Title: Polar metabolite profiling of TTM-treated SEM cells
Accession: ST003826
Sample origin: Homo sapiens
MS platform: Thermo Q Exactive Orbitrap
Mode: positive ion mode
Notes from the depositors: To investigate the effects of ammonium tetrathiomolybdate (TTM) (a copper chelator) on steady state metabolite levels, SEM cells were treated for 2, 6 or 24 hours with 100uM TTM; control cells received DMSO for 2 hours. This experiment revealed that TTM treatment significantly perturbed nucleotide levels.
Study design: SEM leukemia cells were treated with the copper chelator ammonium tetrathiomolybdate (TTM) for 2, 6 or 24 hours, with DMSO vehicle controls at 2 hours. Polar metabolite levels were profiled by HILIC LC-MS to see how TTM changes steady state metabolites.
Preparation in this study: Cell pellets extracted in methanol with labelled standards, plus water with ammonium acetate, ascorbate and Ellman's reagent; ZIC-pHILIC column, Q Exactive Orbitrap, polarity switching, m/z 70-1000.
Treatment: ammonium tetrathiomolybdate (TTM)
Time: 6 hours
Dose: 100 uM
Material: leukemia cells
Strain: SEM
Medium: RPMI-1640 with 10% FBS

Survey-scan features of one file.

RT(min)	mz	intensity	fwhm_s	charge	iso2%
8.10	380.120	6.0e5	57	-	-
8.10	305.099	5.8e5	24	-	-
8.10	164.056	5.6e5	8	-	-
8.10	302.054	5.5e5	24	-	-
8.10	281.068	5.5e5	21	-	-
8.10	344.065	5.5e5	14	-	-
8.10	359.109	5.0e5	23	-	-
8.10	248.096	4.9e5	24	-	-
8.10	179.082	4.8e5	77	-	-
8.10	415.136	4.6e5	34	-	-
8.10	317.098	4.6e5	11	-	-
8.10	237.197	4.4e5	124	-	-
8.10	360.093	4.3e5	45	-	-
8.10	400.125	4.2e5	24	-	-
8.10	162.040	4.2e5	6	-	-
8.10	188.056	4.2e5	23	-	-
8.10	161.064	4.1e5	11	-	-
8.10	124.040	4.1e5	99	-	-
8.10	181.061	4.1e5	23	-	-
8.10	398.073	3.9e5	11	-	-
8.10	233.066	3.7e5	18	-	-
8.10	487.088	3.7e5	9	-	-
8.10	333.082	3.6e5	20	-	-
8.10	87.092	3.5e5	93	-	-
8.10	270.098	3.5e5	66	-	-
8.10	218.103	3.4e5	52	-	-
8.10	279.119	3.4e5	37	-	-
8.10	470.131	3.2e5	10	-	-
8.10	168.030	2.8e5	9	-	-
8.10	349.125	2.7e5	15	-	-
8.10	398.130	2.6e5	8	-	-
8.10	163.072	2.4e5	13	-	-
8.10	402.104	2.4e5	40	-	-
8.10	101.071	2.3e5	8	-	-
8.12	88.076	1.0e6	129	-	-
8.12	364.125	8.2e5	64	-	-
8.12	136.076	7.2e5	14	-	-
8.12	314.088	6.9e5	36	-	-
8.12	324.093	6.5e5	39	-	-
8.12	183.041	5.9e5	14	-	-
8.12	284.077	5.9e5	40	-	-
8.12	239.103	5.0e5	46	-	-
8.12	296.098	4.5e5	36	-	-
8.12	125.035	4.5e5	15	-	-
8.12	330.082	4.0e5	33	-	-
8.12	206.066	3.5e5	38	-	-
8.12	401.120	3.4e5	30	-	-
8.12	311.088	3.1e5	40	-	-
8.12	434.130	2.9e5	51	-	-
8.12	271.129	2.9e5	14	-	-
8.12	123.044	2.8e5	26	-	-
8.12	227.067	2.8e5	28	-	-
8.12	240.098	2.3e5	30	-	-
8.12	166.061	2.2e5	8	-	-
8.14	666.134	9.1e5	15	1	-
8.14	335.109	5.8e5	21	-	-
8.14	268.046	4.5e5	9	-	-
8.14	319.024	4.4e5	28	-	-
8.14	356.119	3.6e5	15	-	-
8.14	157.134	3.5e5	114	-	-
8.14	342.082	3.1e5	30	-	-
8.14	147.077	3.0e5	17	-	-
8.14	355.114	2.9e5	47	-	-
8.14	424.147	2.8e5	7	-	-
8.14	414.998	2.3e5	15	-	-
8.16	471.128	9.7e5	20	-	-
8.16	216.051	7.3e5	31	-	-
8.16	254.066	5.7e5	23	-	-
8.16	345.130	3.2e5	77	-	-
8.16	268.093	3.2e5	10	-	-
8.16	346.125	3.0e5	37	-	-
8.18	301.104	8.6e5	53	-	-
8.18	332.098	8.3e5	57	-	-
8.18	100.112	7.7e5	188	-	-
8.18	241.082	6.1e5	74	-	-
8.18	306.015	5.4e5	24	-	-
8.18	313.104	5.1e5	43	-	-
8.18	188.092	4.9e5	34	-	-
8.18	336.130	4.7e5	38	-	-
8.18	410.042	4.1e5	13	-	-
8.20	333.130	3.5e5	66	-	-
8.20	308.013	2.5e5	11	-	-
8.21	196.074	8.1e5	21	-	-
8.21	245.085	3.5e5	37	-	-
8.21	406.135	3.0e5	45	-	-
8.21	312.072	2.5e5	29	-	-
8.23	315.081	4.7e5	24	-	-
8.23	304.067	3.2e5	20	-	-
8.23	128.071	2.9e5	18	-	-
8.23	239.067	2.5e5	39	-	-
8.23	327.119	2.4e5	102	-	-
8.23	421.337	2.1e5	8	-	-
8.25	709.075	4.6e5	7	-	-
8.25	269.066	3.5e5	15	-	-
8.25	290.270	3.5e5	121	-	-
8.25	247.140	3.4e5	11	-	-
8.25	299.124	3.3e5	24	-	-
8.25	305.088	3.2e5	17	-	-
8.25	388.125	3.1e5	32	-	-
8.25	366.141	2.9e5	52	-	-
8.25	389.120	2.2e5	10	-	-
8.25	144.139	2.2e5	81	-	-
8.25	236.113	2.1e5	11	-	-
8.27	715.066	8.1e5	8	-	-
8.27	299.088	7.7e5	18	-	-
8.27	338.051	6.6e5	6	-	-
8.27	717.063	6.6e5	7	-	-
8.27	340.048	5.2e5	6	-	-
8.27	446.055	5.1e5	6	-	-
8.27	275.124	5.1e5	24	-	-
8.27	147.040	4.3e5	11	-	-
8.27	372.093	3.4e5	29	-	-
8.27	347.109	2.1e5	44	-	-
8.29	254.151	2.7e5	10	-	-
8.29	156.150	2.5e5	46	-	-
8.29	165.066	2.4e5	45	-	-
8.31	321.130	5.3e5	54	-	-
8.31	253.082	3.1e5	110	-	-
8.31	137.071	2.8e5	28	-	-
8.31	285.061	2.3e5	14	-	-
8.33	331.114	5.1e5	54	-	-
8.33	345.081	4.6e5	48	-	-
8.33	266.124	3.5e5	16	-	-
8.33	325.032	3.2e5	21	-	-
8.33	116.107	3.0e5	123	-	-
8.33	281.077	2.7e5	9	-	-
8.33	286.056	2.6e5	11	-	-
8.33	368.156	2.1e5	6	-	-
8.33	340.104	2.0e5	12	-	-
8.33	142.134	2.0e5	5	-	-
8.33	328.115	1.8e5	15	-	-
8.35	230.067	9.2e5	38	-	-
8.35	394.136	5.0e5	59	-	-
8.35	150.128	4.8e5	260	-	-
8.35	326.126	4.2e5	29	-	-
8.35	329.099	4.1e5	59	-	-
8.35	446.130	3.8e5	20	-	-
8.35	363.122	3.6e5	10	-	-
8.35	354.084	3.2e5	21	-	-
8.35	430.137	2.5e5	6	-	-
8.35	414.104	2.4e5	20	-	-
8.35	230.103	1.9e5	6	-	-
8.37	340.124	6.3e5	51	-	-
8.37	566.001	3.3e5	14	-	-
8.37	138.092	2.8e5	106	-	-
8.37	124.063	2.7e5	8	-	-
8.37	300.109	2.1e5	10	-	-
8.37	438.125	1.6e5	17	-	-
8.39	324.129	9.3e5	31	-	-
8.39	376.125	3.9e5	70	-	-
8.39	371.109	3.6e5	46	-	-
8.39	513.127	2.8e5	10	-	-
8.39	136.061	2.6e5	25	-	-
8.41	228.051	5.3e5	33	-	-
8.41	292.114	4.0e5	31	-	-
8.41	317.048	2.3e5	53	-	-
8.44	216.098	3.2e5	31	-	-
8.44	151.097	2.3e5	127	-	-
8.44	298.104	1.8e5	8	-	-
8.44	254.088	1.6e5	6	-	-
8.46	287.088	9.3e5	18	-	-
8.46	263.124	5.4e5	17	-	-
8.46	288.071	4.8e5	34	-	-
8.46	296.132	1.7e5	8	-	-
8.48	416.998	3.1e5	30	-	-
8.48	231.048	2.4e5	9	-	-
8.48	424.146	2.3e5	41	-	-
8.48	227.067	1.7e5	15	-	-
8.48	396.151	1.4e5	8	-	-
8.50	310.114	8.6e5	38	-	-
8.50	117.114	5.8e5	24	-	-
8.50	212.213	5.1e5	196	-	-
8.50	156.139	2.0e5	12	-	-
8.50	302.135	1.9e5	5	-	-
8.50	181.061	1.8e5	8	-	-
8.52	271.129	1.9e5	9	-	-
8.54	290.135	3.6e5	22	-	-
8.54	142.000	2.9e5	21	-	-
8.54	166.098	1.4e5	10	-	-
8.56	338.087	2.4e5	30	-	-
8.56	191.165	2.1e5	58	-	-
8.56	432.115	1.8e5	26	-	-
8.58	78.067	5.3e5	10	-	-
8.58	414.125	2.6e5	39	-	-
8.58	312.120	1.7e5	9	-	-
8.60	269.114	9.8e5	17	-	-
8.60	499.218	6.2e5	11	-	-
8.60	378.104	6.0e5	26	-	-
8.60	107.066	5.9e5	14	-	-
8.60	132.060	5.3e5	9	-	-
8.60	106.087	5.2e5	24	-	-
8.60	229.119	3.3e5	18	-	-
8.60	159.150	3.1e5	166	-	-
8.62	280.093	8.0e5	18	-	-
8.62	170.129	7.4e5	36	-	-
8.62	197.056	4.2e5	16	-	-
8.62	258.088	3.9e5	10	-	-
8.62	363.141	2.5e5	33	-	-
8.62	399.252	2.4e5	31	-	-
8.62	274.112	2.4e5	18	-	-
